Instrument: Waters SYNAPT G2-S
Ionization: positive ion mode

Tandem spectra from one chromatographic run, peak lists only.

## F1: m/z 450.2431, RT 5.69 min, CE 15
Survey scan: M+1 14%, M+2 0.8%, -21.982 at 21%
m/z | Intensität
157.847 | 17
177.844 | 20
184.077 | 24
205.050 | 108
257.733 | 19
275.159 | 33
276.165 | 21
277.179 | 49
304.939 | 22
333.819 | 17
349.970 | 21
384.934 | 17
405.710 | 21
450.244 | 999

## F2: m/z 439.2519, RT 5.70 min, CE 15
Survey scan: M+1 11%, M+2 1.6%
m/z | Intensität
105.070 | 683
148.127 | 788
171.012 | 683
187.007 | 648
191.144 | 631
213.094 | 806
219.007 | 631
219.142 | 999
225.069 | 701
234.898 | 701
250.113 | 648
326.938 | 718
352.292 | 981
380.146 | 648

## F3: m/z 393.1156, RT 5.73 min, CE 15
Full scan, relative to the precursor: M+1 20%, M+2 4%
m/z | Intensität
120.081 | 698
121.090 | 618
132.055 | 999
176.063 | 555
214.127 | 555
215.071 | 888
226.143 | 523
244.080 | 666
263.048 | 587
290.114 | 587
295.148 | 794
332.126 | 571
340.650 | 682
377.195 | 666

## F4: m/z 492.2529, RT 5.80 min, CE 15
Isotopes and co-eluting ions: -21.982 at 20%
m/z | Intensität
120.080 | 429
122.099 | 282
180.102 | 257
183.973 | 999
217.113 | 300
248.065 | 257
297.123 | 435
319.115 | 315
327.172 | 717
446.218 | 300
470.176 | 264
470.193 | 270
477.201 | 383
492.256 | 815

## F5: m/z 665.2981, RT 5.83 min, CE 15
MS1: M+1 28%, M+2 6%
m/z | Intensität
619.292 | 27
665.298 | 999

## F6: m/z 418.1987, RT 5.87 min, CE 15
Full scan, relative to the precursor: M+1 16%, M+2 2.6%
m/z | Intensität
105.069 | 580
109.066 | 360
109.103 | 507
134.908 | 507
153.085 | 316
159.080 | 330
189.092 | 411
211.977 | 316
212.043 | 999
243.061 | 426
304.056 | 588
350.789 | 433
399.681 | 397
418.197 | 737

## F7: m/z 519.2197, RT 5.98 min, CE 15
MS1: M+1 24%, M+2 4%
m/z | Intensität
199.022 | 138
343.188 | 999
344.192 | 242
345.196 | 48
368.179 | 35
519.220 | 459

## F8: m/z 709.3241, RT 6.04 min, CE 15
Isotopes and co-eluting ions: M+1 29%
m/z | Intensität
106.125 | 28
119.979 | 6
150.815 | 14
304.894 | 11
381.368 | 7
406.734 | 8
413.301 | 13
514.987 | 6
531.707 | 7
648.211 | 8
663.318 | 24
664.327 | 6
665.296 | 20
709.324 | 999

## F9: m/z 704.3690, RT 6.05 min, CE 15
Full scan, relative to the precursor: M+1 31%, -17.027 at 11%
m/z | Intensität
155.074 | 135
165.065 | 139
180.102 | 257
307.180 | 212
326.078 | 147
418.208 | 379
474.735 | 158
536.729 | 138
594.231 | 216
631.323 | 155
633.351 | 143
694.842 | 169
701.734 | 201
704.368 | 999

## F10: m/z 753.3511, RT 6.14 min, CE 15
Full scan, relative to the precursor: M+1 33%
m/z | Intensität
180.102 | 10
305.189 | 7
707.343 | 19
709.322 | 6
753.351 | 999

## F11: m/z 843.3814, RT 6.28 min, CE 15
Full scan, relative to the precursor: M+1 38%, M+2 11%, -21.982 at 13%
m/z | Intensität
658.077 | 6
706.606 | 6
748.729 | 6
797.362 | 9
797.378 | 18
798.378 | 11
825.299 | 10
841.394 | 23
843.382 | 999

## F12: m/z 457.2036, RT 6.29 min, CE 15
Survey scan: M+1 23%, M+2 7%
m/z | Intensität
281.172 | 999
282.176 | 196
457.204 | 112

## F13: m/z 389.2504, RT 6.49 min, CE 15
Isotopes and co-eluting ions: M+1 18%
m/z | Intensität
107.084 | 5
149.023 | 9
163.148 | 5
199.151 | 6
204.201 | 30
213.087 | 6
271.194 | 14
359.076 | 21
374.097 | 7
389.251 | 999

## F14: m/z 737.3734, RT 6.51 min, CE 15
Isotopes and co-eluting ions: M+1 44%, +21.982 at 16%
m/z | Intensität
115.117 | 99
166.086 | 119
180.102 | 987
181.106 | 128
291.869 | 419
305.187 | 702
315.108 | 725
324.754 | 96
446.246 | 166
486.088 | 650
505.228 | 88
522.240 | 128
544.782 | 101
693.299 | 999

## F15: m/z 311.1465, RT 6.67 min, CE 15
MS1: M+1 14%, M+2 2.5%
m/z | Intensität
100.037 | 242
144.102 | 725
153.128 | 427
157.050 | 281
168.013 | 361
169.817 | 380
171.139 | 295
211.187 | 230
225.131 | 200
232.866 | 474
244.730 | 205
255.160 | 999
276.745 | 579
311.146 | 407

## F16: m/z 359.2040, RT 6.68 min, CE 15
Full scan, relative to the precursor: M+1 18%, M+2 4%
m/z | Intensität
213.109 | 15
254.042 | 13
255.156 | 78
256.159 | 10
256.228 | 24
271.156 | 20
313.198 | 304
314.203 | 73
330.906 | 10
359.204 | 999

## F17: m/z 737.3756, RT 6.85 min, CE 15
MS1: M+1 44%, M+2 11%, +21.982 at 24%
m/z | Intensität
108.854 | 164
145.031 | 999
161.096 | 171
180.102 | 616
181.103 | 154
193.084 | 133
297.083 | 175
297.099 | 188
412.190 | 147
423.017 | 140
426.996 | 157
633.274 | 164
641.774 | 287
708.040 | 140

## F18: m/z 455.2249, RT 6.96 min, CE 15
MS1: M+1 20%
m/z | Intensität
119.087 | 35
131.157 | 81
134.950 | 55
168.022 | 118
194.129 | 46
211.094 | 90
245.141 | 44
267.121 | 102
268.127 | 34
283.241 | 46
294.062 | 84
362.229 | 35
388.459 | 37
455.225 | 999

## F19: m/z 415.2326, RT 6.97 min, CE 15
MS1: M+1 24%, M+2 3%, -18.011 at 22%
m/z | Intensität
105.072 | 551
119.087 | 581
125.097 | 999
133.103 | 443
144.092 | 569
147.116 | 534
169.104 | 418
171.101 | 635
178.133 | 593
203.181 | 741
253.199 | 725
342.359 | 527
399.327 | 844
415.238 | 629

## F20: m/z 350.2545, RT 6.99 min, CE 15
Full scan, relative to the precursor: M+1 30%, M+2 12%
m/z | Intensität
105.070 | 297
115.057 | 489
115.095 | 999
117.074 | 168
143.089 | 222
171.121 | 512
221.122 | 346
229.209 | 225
235.936 | 165
251.098 | 302
257.190 | 157
269.108 | 311
291.157 | 214
350.257 | 317

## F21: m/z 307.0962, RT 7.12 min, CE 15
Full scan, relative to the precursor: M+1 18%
m/z | Intensität
105.070 | 783
120.084 | 768
121.030 | 470
123.080 | 515
131.085 | 676
141.070 | 683
145.067 | 622
150.127 | 507
157.065 | 760
162.016 | 468
162.130 | 545
269.141 | 499
292.229 | 999
292.235 | 621

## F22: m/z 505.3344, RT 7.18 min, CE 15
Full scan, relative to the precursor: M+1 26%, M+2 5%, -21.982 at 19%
m/z | Intensität
505.335 | 999

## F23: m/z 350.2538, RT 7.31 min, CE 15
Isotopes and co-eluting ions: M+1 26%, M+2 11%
m/z | Intensität
103.060 | 83
105.038 | 53
115.057 | 147
115.095 | 999
116.097 | 45
117.056 | 39
117.073 | 59
121.004 | 50
143.089 | 343
149.035 | 44
157.102 | 39
171.121 | 271
172.125 | 72
350.254 | 130

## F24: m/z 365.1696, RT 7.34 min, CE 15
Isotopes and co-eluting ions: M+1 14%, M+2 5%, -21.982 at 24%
m/z | Intensität
126.053 | 103
240.232 | 883
241.236 | 143
262.214 | 421
263.215 | 40
263.220 | 53
307.272 | 999
308.275 | 251

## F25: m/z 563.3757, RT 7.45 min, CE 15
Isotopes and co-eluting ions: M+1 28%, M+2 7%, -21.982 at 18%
m/z | Intensität
505.336 | 5
563.376 | 999

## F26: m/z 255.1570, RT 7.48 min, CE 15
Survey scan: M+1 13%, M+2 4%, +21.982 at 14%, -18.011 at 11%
m/z | Intensität
107.086 | 487
120.084 | 503
142.074 | 500
147.121 | 999
151.148 | 589
154.066 | 897
155.086 | 858
162.047 | 602
167.001 | 534
184.113 | 615
190.042 | 500
206.042 | 563
226.080 | 717
226.101 | 833

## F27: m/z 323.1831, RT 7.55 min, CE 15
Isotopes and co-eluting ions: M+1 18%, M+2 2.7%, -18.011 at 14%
m/z | Intensität
100.091 | 31
106.068 | 42
112.989 | 44
150.092 | 34
155.041 | 34
191.149 | 41
207.049 | 32
207.083 | 31
239.075 | 31
241.096 | 41
265.018 | 55
266.998 | 33
281.048 | 37
323.183 | 999

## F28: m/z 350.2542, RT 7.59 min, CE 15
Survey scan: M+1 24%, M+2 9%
m/z | Intensität
105.072 | 71
115.058 | 321
115.094 | 999
116.056 | 44
116.094 | 80
117.073 | 59
117.078 | 41
143.089 | 361
144.092 | 61
145.087 | 34
158.101 | 40
171.120 | 368
172.124 | 45
350.254 | 32

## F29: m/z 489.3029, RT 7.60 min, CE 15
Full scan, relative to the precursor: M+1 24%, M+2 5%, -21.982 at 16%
m/z | Intensität
170.097 | 7
337.023 | 20
393.089 | 10
429.277 | 5
429.284 | 12
489.303 | 999

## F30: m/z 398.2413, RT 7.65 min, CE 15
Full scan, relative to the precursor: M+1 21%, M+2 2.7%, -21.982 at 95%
m/z | Intensität
398.242 | 999
